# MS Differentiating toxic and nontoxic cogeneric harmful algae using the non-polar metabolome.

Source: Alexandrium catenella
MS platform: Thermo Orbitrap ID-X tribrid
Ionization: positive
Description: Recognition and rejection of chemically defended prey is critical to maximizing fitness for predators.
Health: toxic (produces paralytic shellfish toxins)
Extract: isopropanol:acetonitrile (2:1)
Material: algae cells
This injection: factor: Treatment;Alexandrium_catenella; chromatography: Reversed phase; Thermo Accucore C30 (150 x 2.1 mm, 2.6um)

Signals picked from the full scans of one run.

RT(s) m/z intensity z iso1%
86 493.280 1.3e6 1 29
86 511.290 1.1e6 1 28
86 1038.600 7.1e5 1 46
86 331.227 6.3e5 1 21
86 762.521 5.8e5 1 54
87 752.516 1.5e6 1 42
87 1053.722 1.3e6 1 64
87 708.489 8.6e5 1 50
87 317.324 6.6e5 - -
87 484.325 6.6e5 1 29
87 692.416 1.4e6 1 37
87 718.495 6.8e5 1 51
87 674.469 6.2e5 1 33
87 664.385 5.9e5 1 49
88 586.416 5.7e5 1 20
90 718.401 3.2e6 1 40
90 506.369 1.3e6 1 26
91 536.358 1.9e6 1 38
91 917.584 1.7e6 2 87
91 724.442 8.2e5 1 62
91 398.326 7.2e5 1 23
91 961.610 6.3e5 2 103
92 895.571 3.3e6 2 105
92 603.059 1.7e6 - -
92 632.409 1.4e6 3 95
92 939.597 1.2e6 2 82
92 799.521 1.1e6 2 84
92 647.085 1.1e6 3 107
92 603.727 1.1e6 - -
92 821.534 8.7e5 2 102
92 661.760 7.6e5 3 83
92 388.212 7.6e5 1 19
92 843.548 6.8e5 2 123
92 574.377 5.8e5 - -
92 777.508 1.1e6 1 42
92 733.482 9.3e5 - -
92 558.364 8.8e5 - -
93 530.332 4.0e6 1 29
93 617.734 1.9e6 3 90
93 535.288 1.4e6 1 29
93 559.367 1.0e6 - -
93 351.253 9.5e5 - -
93 512.358 7.7e5 1 29
93 588.383 2.4e6 3 72
93 603.393 2.0e6 1 11
93 633.078 1.2e6 - -
93 875.062 9.4e5 - -
93 267.172 8.2e5 - -
93 604.062 5.9e5 - -
94 778.010 7.6e5 - -
94 715.471 6.8e5 2 99
94 303.195 6.4e5 - -
94 484.325 4.3e6 1 31
94 562.359 2.2e6 1 35
94 923.678 2.1e6 1 57
94 1420.899 1.6e6 1 79
94 1464.925 1.5e6 1 70
94 573.708 1.3e6 3 122
94 1508.951 1.1e6 1 90
94 693.458 9.9e5 2 49
94 945.660 9.0e5 1 52
94 1552.978 6.3e5 1 91
95 671.445 1.5e6 2 61
95 544.357 6.2e5 3 95
95 1280.830 5.6e5 1 67
95 1376.872 2.0e6 1 64
95 649.432 2.0e6 2 51
95 1332.846 2.0e6 1 84
95 476.358 1.9e6 - -
95 559.032 1.1e6 1 33
95 667.443 9.6e5 2 44
96 605.406 4.8e6 2 68
96 1148.751 4.2e6 1 60
96 609.401 4.2e6 2 73
96 627.419 3.6e6 2 56
96 587.388 2.9e6 2 52
96 1192.778 2.2e6 1 74
96 1288.820 2.0e6 1 66
96 332.331 1.9e6 1 18
96 1244.794 1.6e6 1 76
96 755.495 1.3e6 2 65
96 1200.768 1.2e6 1 58
96 711.469 1.0e6 2 80
96 1236.804 1.0e6 1 68
96 1156.741 9.6e5 1 97
96 733.984 9.5e5 - -
96 689.456 8.5e5 2 97
96 721.472 7.4e5 - -
97 316.321 2.6e6 - -
97 546.364 2.5e6 1 32
97 565.374 1.8e6 2 41
97 1112.715 6.1e5 1 71
97 553.382 6.7e5 2 51
98 1000.678 1.5e6 1 49
98 1053.722 1.5e6 1 62
98 977.602 1.2e6 1 41
98 1044.704 7.3e5 1 63
98 486.827 6.2e5 2 65
98 949.550 5.7e5 - -
98 956.652 1.7e6 1 81
